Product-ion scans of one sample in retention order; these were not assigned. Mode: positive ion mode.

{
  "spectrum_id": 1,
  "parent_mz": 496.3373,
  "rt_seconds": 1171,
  "ions": [[158.974, 156], [194.829, 61], [226.954, 155], [253.883, 63], [269.157, 64], [283.173, 77], [362.931, 77], [403.366, 61], [432.358, 71], [453.734, 64], [455.310, 57], [456.324, 57], [485.337, 77], [487.884, 61], [489.807, 78], [493.229, 103], [493.420, 89], [493.474, 73], [493.841, 68], [494.335, 59], [494.551, 43], [496.332, 1000]]
}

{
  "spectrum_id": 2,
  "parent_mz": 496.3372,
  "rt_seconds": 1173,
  "ions": [[120.988, 45], [158.961, 39], [218.104, 35], [223.100, 40], [255.231, 35], [270.306, 39], [277.043, 40], [352.217, 38], [362.931, 36], [366.265, 49], [378.207, 42], [402.473, 33], [417.867, 43], [427.322, 34], [429.303, 37], [430.919, 36], [435.366, 38], [441.308, 36], [442.312, 34], [447.282, 36], [455.319, 68], [460.793, 46], [465.316, 40], [465.780, 44], [477.418, 32], [485.339, 83], [485.853, 47], [491.820, 40], [493.395, 44], [493.845, 38], [494.519, 62], [496.330, 1000]]
}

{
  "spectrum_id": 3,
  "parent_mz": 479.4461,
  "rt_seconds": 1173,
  "ions": [[125.103, 113], [126.129, 140], [171.024, 110], [171.965, 96], [217.109, 146], [225.139, 118], [254.298, 121], [257.267, 118], [268.836, 121], [280.766, 124], [305.792, 118], [321.324, 294], [322.336, 129], [393.204, 115], [401.460, 140], [421.360, 288], [422.366, 157], [424.365, 107], [429.349, 102], [441.298, 725], [442.314, 126], [461.315, 110], [461.362, 115], [461.424, 1000], [462.358, 115], [462.432, 148], [463.430, 104], [477.032, 99], [477.289, 99], [477.326, 206], [477.445, 121]]
}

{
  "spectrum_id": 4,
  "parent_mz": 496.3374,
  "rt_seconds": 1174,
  "ions": [[100.130, 471], [158.961, 314], [213.947, 438], [216.918, 306], [226.952, 1000], [239.146, 364], [263.087, 347], [315.169, 323], [320.313, 314], [362.930, 670], [367.092, 306], [394.970, 289], [421.352, 347], [423.385, 314], [425.140, 298], [441.303, 364], [453.478, 471], [455.317, 281], [456.312, 513], [465.088, 306], [465.449, 463], [478.428, 380], [478.885, 306], [481.257, 389], [485.821, 389], [487.702, 372], [489.576, 364], [493.452, 604], [493.853, 372], [494.246, 397], [494.348, 355], [494.524, 397]]
}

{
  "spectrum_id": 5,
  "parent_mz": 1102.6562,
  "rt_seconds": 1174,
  "ions": [[174.803, 105], [235.202, 85], [294.243, 74], [296.052, 79], [316.147, 72], [348.990, 70], [419.357, 79], [420.258, 88], [435.266, 86], [441.199, 90], [441.304, 154], [442.301, 120], [442.714, 70], [443.300, 96], [463.330, 81], [469.291, 90], [476.849, 79], [499.094, 94], [521.865, 101], [548.513, 79], [550.958, 81], [591.524, 81], [643.531, 77], [646.637, 103], [685.432, 248], [686.435, 154], [686.967, 81], [688.462, 86], [717.519, 75], [949.827, 81], [955.578, 72], [974.534, 75], [1084.617, 217], [1085.631, 94], [1100.639, 92], [1102.648, 1000]]
}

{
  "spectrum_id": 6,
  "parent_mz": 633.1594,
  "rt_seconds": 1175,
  "ions": [[173.080, 341], [226.876, 227], [226.966, 205], [235.134, 216], [284.228, 278], [318.297, 205], [353.911, 199], [362.934, 193], [407.363, 244], [415.656, 233], [430.913, 188], [486.274, 222], [498.917, 250], [535.276, 199], [539.415, 301], [571.535, 199], [573.826, 273], [584.786, 205], [610.961, 205], [613.492, 250], [617.645, 210], [622.547, 290], [629.439, 233], [629.518, 176], [630.565, 222], [631.113, 233], [631.439, 1000], [631.560, 182]]
}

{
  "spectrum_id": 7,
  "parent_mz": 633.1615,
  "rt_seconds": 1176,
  "ions": [[97.043, 313], [141.164, 307], [150.054, 218], [267.008, 251], [287.100, 240], [301.038, 212], [302.196, 302], [305.113, 196], [307.998, 274], [362.909, 201], [373.099, 184], [374.103, 246], [407.287, 218], [430.913, 196], [434.204, 196], [443.811, 257], [446.928, 196], [533.353, 335], [547.833, 369], [563.317, 207], [584.863, 201], [585.435, 207], [585.782, 307], [586.471, 196], [618.472, 196], [629.480, 162], [630.443, 196], [630.563, 224], [631.432, 1000], [631.540, 201]]
}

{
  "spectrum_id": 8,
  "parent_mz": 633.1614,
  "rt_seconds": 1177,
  "ions": [[194.165, 90], [215.143, 101], [235.147, 80], [352.214, 80], [447.282, 116], [539.725, 82], [619.378, 84], [620.082, 76], [629.405, 101], [630.542, 76], [631.118, 84], [631.303, 86], [631.444, 231], [631.543, 95], [633.153, 1000]]
}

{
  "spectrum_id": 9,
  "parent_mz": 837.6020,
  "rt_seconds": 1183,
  "ions": [[129.098, 269], [147.961, 277], [173.078, 1000], [174.077, 415], [182.146, 315], [226.940, 238], [244.949, 284], [294.940, 331], [334.224, 331], [365.891, 277], [377.231, 369], [381.274, 323], [421.356, 307], [430.910, 323], [455.310, 269], [533.522, 269], [551.813, 300], [563.327, 315], [591.460, 292], [719.443, 300], [764.280, 338], [781.171, 400], [835.469, 300]]
}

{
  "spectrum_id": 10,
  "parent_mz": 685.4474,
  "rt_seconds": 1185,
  "ions": [[63.085, 571], [129.990, 857], [158.972, 610], [197.969, 571], [214.964, 545], [217.103, 558], [226.955, 740], [265.951, 727], [270.977, 675], [275.157, 623], [319.657, 766], [325.215, 779], [327.019, 714], [329.279, 675], [362.933, 532], [410.199, 610], [430.214, 585], [437.289, 571], [495.423, 519], [498.898, 558], [538.697, 597], [540.380, 649], [556.878, 585], [573.157, 532], [599.536, 532], [615.084, 792], [617.507, 818], [618.223, 701], [669.601, 585], [676.339, 701], [682.460, 649], [682.575, 532], [683.501, 585], [683.625, 519], [683.943, 1000]]
}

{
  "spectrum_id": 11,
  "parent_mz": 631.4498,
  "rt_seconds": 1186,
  "ions": [[158.966, 581], [173.070, 453], [226.953, 860], [294.939, 442], [301.217, 570], [310.830, 430], [316.151, 442], [357.138, 523], [362.919, 1000], [388.234, 546], [409.132, 407], [417.288, 418], [430.915, 663], [441.298, 465], [475.189, 407], [507.246, 442], [525.909, 407], [551.836, 407], [562.808, 570], [563.312, 407], [573.810, 570], [574.110, 488], [574.316, 418], [574.807, 558], [581.214, 418], [585.420, 570], [595.406, 418], [607.796, 418], [608.778, 442], [612.594, 453], [620.839, 593], [628.514, 488], [628.903, 488], [629.358, 442], [629.510, 511], [629.897, 535]]
}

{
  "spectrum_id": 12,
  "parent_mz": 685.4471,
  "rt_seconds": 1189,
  "ions": [[173.082, 452], [207.125, 667], [226.949, 429], [226.983, 560], [232.212, 440], [377.225, 464], [426.821, 476], [430.125, 429], [441.284, 452], [443.264, 536], [449.913, 476], [456.978, 667], [466.227, 512], [483.099, 571], [509.020, 583], [515.222, 583], [541.674, 524], [545.786, 512], [551.590, 488], [552.333, 440], [563.182, 476], [575.200, 429], [589.783, 429], [617.507, 1000], [617.515, 452], [625.555, 405], [638.258, 488], [640.553, 440], [649.434, 643], [651.378, 500], [651.419, 452], [659.633, 452], [682.639, 476], [683.594, 417]]
}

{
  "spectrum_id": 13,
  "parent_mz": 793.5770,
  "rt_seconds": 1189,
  "ions": [[90.005, 210], [130.154, 275], [134.998, 228], [136.110, 1000], [158.966, 270], [174.844, 234], [216.914, 210], [226.950, 868], [252.866, 251], [254.835, 234], [265.973, 264], [266.964, 245], [290.946, 251], [359.136, 264], [362.921, 270], [388.927, 275], [430.274, 311], [435.080, 293], [447.914, 240], [456.400, 323], [467.281, 257], [520.131, 251], [532.835, 305], [537.868, 210], [538.205, 221], [583.882, 257], [586.882, 257], [590.001, 240], [630.204, 210], [640.453, 245], [643.560, 221], [728.092, 221], [729.742, 264], [752.946, 216], [757.492, 323], [791.710, 497]]
}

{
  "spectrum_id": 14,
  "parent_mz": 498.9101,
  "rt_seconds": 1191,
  "ions": [[90.974, 71], [94.961, 71], [96.915, 63], [128.951, 85], [158.963, 157], [215.077, 59], [226.949, 1000], [227.958, 89], [244.960, 60], [294.941, 74], [320.863, 60], [353.242, 68], [362.921, 109], [399.274, 60], [410.314, 62], [430.290, 70], [430.905, 40], [432.953, 106], [434.897, 85], [441.309, 70], [454.819, 76], [455.305, 157], [456.221, 59], [456.307, 68], [456.748, 62], [496.319, 139], [496.404, 60], [496.830, 55], [497.247, 74], [497.287, 70], [497.329, 84]]
}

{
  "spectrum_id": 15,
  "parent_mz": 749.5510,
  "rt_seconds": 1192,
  "ions": [[98.948, 162], [134.999, 183], [200.957, 183], [204.937, 149], [206.139, 203], [216.926, 228], [217.102, 149], [221.079, 149], [226.950, 315], [255.988, 166], [265.961, 170], [268.805, 149], [298.914, 162], [353.936, 149], [359.224, 228], [372.975, 207], [378.910, 191], [405.905, 162], [431.659, 203], [447.903, 158], [457.326, 183], [468.354, 149], [470.402, 187], [494.506, 183], [526.219, 216], [564.909, 203], [570.857, 162], [578.203, 158], [601.228, 158], [612.992, 199], [671.254, 195], [674.088, 207], [685.439, 1000], [685.979, 212], [686.434, 241], [698.857, 154]]
}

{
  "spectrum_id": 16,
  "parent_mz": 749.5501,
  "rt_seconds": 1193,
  "ions": [[116.051, 358], [150.012, 415], [158.963, 342], [217.102, 358], [223.084, 317], [226.949, 675], [232.984, 342], [255.950, 398], [266.972, 415], [270.977, 333], [278.980, 333], [314.981, 382], [338.956, 309], [352.900, 423], [362.912, 309], [369.210, 374], [409.132, 358], [475.241, 480], [515.960, 325], [540.944, 309], [543.196, 333], [545.844, 333], [548.936, 350], [583.918, 333], [618.475, 325], [636.517, 366], [653.622, 374], [682.007, 366], [685.433, 1000], [686.436, 821], [703.268, 374], [711.383, 317], [727.472, 415], [738.162, 317], [745.893, 439], [746.132, 350]]
}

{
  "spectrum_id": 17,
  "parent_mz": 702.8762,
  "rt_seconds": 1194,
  "ions": [[68.967, 83], [81.986, 98], [115.959, 105], [133.863, 83], [158.964, 397], [159.001, 74], [177.984, 109], [197.974, 68], [221.813, 102], [226.952, 1000], [227.956, 189], [229.202, 89], [232.088, 87], [241.085, 78], [294.935, 216], [332.018, 70], [339.021, 70], [352.896, 85], [359.046, 83], [362.925, 333], [372.909, 100], [430.913, 880], [431.915, 250], [463.679, 92], [463.872, 72], [492.167, 72], [498.903, 237], [533.319, 91], [566.890, 198], [567.912, 122], [589.717, 72], [591.874, 94], [628.877, 94], [668.786, 91], [699.898, 91], [700.622, 70]]
}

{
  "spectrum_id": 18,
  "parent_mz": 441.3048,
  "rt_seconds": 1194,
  "ions": [[129.988, 568], [158.966, 409], [158.998, 398], [184.895, 500], [200.928, 443], [255.138, 477], [331.243, 443], [343.861, 511], [357.136, 364], [360.840, 511], [369.864, 455], [371.160, 1000], [372.171, 864], [373.170, 398], [380.399, 421], [397.226, 466], [421.357, 466], [438.220, 466], [438.279, 511], [438.421, 398], [438.775, 511], [439.241, 568], [439.272, 421], [439.407, 318]]
}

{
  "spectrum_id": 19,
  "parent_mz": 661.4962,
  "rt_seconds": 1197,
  "ions": [[133.132, 76], [147.120, 68], [158.968, 74], [226.952, 420], [252.883, 78], [266.969, 70], [301.210, 102], [344.228, 66], [362.931, 72], [363.170, 70], [383.149, 129], [409.164, 70], [431.941, 87], [439.198, 144], [443.383, 66], [447.916, 85], [468.101, 72], [485.181, 68], [487.389, 74], [488.717, 91], [495.269, 176], [496.088, 80], [496.285, 150], [497.244, 78], [498.262, 81], [512.278, 91], [524.837, 97], [584.852, 112], [591.382, 87], [591.491, 195], [597.170, 74], [601.932, 80], [607.377, 78], [614.739, 78], [659.504, 119], [661.488, 1000]]
}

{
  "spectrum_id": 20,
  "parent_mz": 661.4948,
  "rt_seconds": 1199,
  "ions": [[173.096, 305], [226.949, 939], [243.095, 305], [250.162, 290], [265.951, 282], [279.981, 366], [317.075, 328], [362.911, 282], [383.144, 557], [385.165, 298], [409.127, 389], [430.911, 504], [431.337, 336], [439.190, 435], [440.199, 488], [453.900, 374], [460.889, 282], [474.920, 290], [495.268, 1000], [496.266, 488], [498.910, 351], [502.888, 405], [507.980, 282], [514.271, 336], [516.362, 282], [531.992, 298], [551.345, 420], [564.030, 298], [575.135, 336], [585.790, 427], [591.513, 298], [606.284, 298], [607.374, 328], [638.844, 298], [652.915, 290], [659.605, 488]]
}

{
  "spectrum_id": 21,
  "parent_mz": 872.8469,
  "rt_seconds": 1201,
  "ions": [[158.965, 206], [217.102, 139], [219.924, 79], [226.954, 1000], [227.959, 87], [242.931, 87], [294.939, 111], [314.720, 87], [317.927, 83], [362.923, 344], [372.184, 83], [379.911, 103], [400.913, 91], [430.913, 412], [431.916, 101], [441.293, 246], [442.289, 77], [448.389, 83], [456.323, 129], [458.271, 97], [498.894, 196], [566.877, 151], [595.640, 111], [634.894, 170], [641.141, 91], [655.814, 81], [709.877, 89], [773.779, 89], [799.754, 81], [804.827, 184], [825.712, 79], [838.846, 158], [839.864, 79], [852.701, 79], [853.253, 81], [870.648, 79]]
}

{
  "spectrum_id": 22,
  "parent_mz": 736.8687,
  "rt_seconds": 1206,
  "ions": [[90.976, 67], [100.852, 62], [158.963, 171], [169.823, 70], [208.943, 76], [211.827, 67], [226.952, 1000], [227.957, 73], [265.962, 62], [294.938, 101], [301.135, 66], [307.841, 62], [362.929, 297], [401.930, 66], [420.874, 62], [430.919, 209], [431.916, 62], [437.190, 67], [455.321, 91], [456.314, 57], [465.207, 55], [470.930, 53], [498.899, 149], [502.492, 55], [521.264, 59], [566.886, 93], [568.943, 62], [574.292, 66], [578.519, 62], [589.874, 70], [601.211, 57], [634.879, 66], [636.869, 72], [679.755, 56], [702.859, 114]]
}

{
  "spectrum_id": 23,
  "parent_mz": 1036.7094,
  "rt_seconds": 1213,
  "ions": [[141.059, 384], [185.171, 395], [199.176, 452], [201.120, 520], [213.155, 441], [226.952, 503], [227.175, 559], [229.118, 469], [245.184, 395], [313.134, 412], [328.187, 729], [342.205, 350], [352.248, 553], [370.263, 429], [372.176, 333], [395.268, 390], [441.271, 661], [442.277, 457], [443.288, 356], [455.293, 322], [462.100, 294], [480.227, 311], [483.343, 858], [526.350, 424], [555.366, 497], [561.422, 384], [571.409, 305], [572.386, 316], [573.382, 390], [587.374, 311], [596.429, 599], [597.431, 582], [685.446, 1000], [686.454, 531], [698.437, 299], [782.523, 299]]
}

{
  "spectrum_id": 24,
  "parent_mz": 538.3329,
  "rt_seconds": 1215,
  "ions": [[155.100, 500], [213.129, 625], [310.139, 512], [316.116, 489], [361.170, 512], [362.195, 614], [368.232, 489], [379.743, 1000], [380.248, 602], [380.733, 477], [381.254, 477], [386.749, 637], [407.884, 500], [415.740, 512], [416.250, 716], [424.745, 569], [431.015, 523], [446.262, 648], [467.777, 682], [475.818, 477], [481.276, 898], [481.750, 500], [481.789, 546], [482.278, 569], [485.321, 523], [487.845, 477], [489.487, 557], [490.897, 512], [497.982, 500], [513.166, 648], [520.600, 569], [523.356, 602], [528.761, 523], [529.795, 557], [530.338, 569], [536.477, 477]]
}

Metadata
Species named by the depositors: Microbial and fungal isolates from lichen
Acquired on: maXis
Material: agar culture extract
Title: Lichen isolates
MassIVE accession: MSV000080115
